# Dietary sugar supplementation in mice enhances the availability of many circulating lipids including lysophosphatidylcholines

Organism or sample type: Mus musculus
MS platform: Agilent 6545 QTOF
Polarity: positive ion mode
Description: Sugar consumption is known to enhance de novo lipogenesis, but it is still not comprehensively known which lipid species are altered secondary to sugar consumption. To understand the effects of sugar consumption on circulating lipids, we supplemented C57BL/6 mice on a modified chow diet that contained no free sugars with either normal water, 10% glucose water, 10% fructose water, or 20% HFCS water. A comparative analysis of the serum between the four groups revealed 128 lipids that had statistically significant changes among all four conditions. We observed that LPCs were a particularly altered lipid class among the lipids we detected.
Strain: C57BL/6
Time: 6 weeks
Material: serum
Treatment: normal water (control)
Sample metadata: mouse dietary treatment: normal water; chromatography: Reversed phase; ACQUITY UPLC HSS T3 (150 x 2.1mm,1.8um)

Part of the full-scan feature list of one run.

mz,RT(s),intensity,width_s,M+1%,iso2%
485.4,76,5.6e3,3,26,8
384.8,76,3.7e3,3,11,-
1171.3,77,1.8e3,5,44,17
990.4,78,1.3e4,4,36,11
973.3,78,1.1e4,4,35,11
1149.3,78,6.1e3,4,42,16
258.1,79,1.7e5,3,7,1
184.1,79,9.4e3,3,6,-
166.1,79,2.3e3,3,-,-
248.1,79,1.9e3,2,-,-
204.1,79,1.7e5,2,4,1
159.1,79,2.9e3,3,-,-
154.1,79,2.2e3,6,-,-
162.1,80,5.7e4,4,7,3
192.2,80,6.5e3,2,-,-
995.3,80,2.4e3,6,-,-
160.1,80,1.2e5,4,6,-
202.2,80,6.5e3,3,14,-
520.3,80,2.2e3,2,-,-
205.1,81,1.5e4,3,-,-
404.2,81,2.4e3,5,27,-
151.1,81,2.0e3,4,-,-
276.1,81,1.9e3,3,21,-
174.1,81,3.0e3,3,20,-
154.1,81,2.4e3,4,-,-
167.1,81,1.9e3,3,-,-
261.1,81,1.9e3,2,-,-
166.1,82,1.3e4,5,13,8
275.1,82,6.0e3,2,5,6
319.1,82,5.5e3,2,13,-
476.3,82,4.7e3,2,-,-
158.1,82,3.5e3,5,17,-
154.1,82,3.0e3,2,-,-
363.2,82,2.9e3,3,-,-
152.1,82,2.5e3,5,-,-
169.1,82,2.1e3,4,-,-
437.2,82,2.1e3,2,-,-
235.2,82,1.9e3,3,24,29
231.1,82,4.2e3,5,-,-
481.3,82,4.0e3,2,-,-
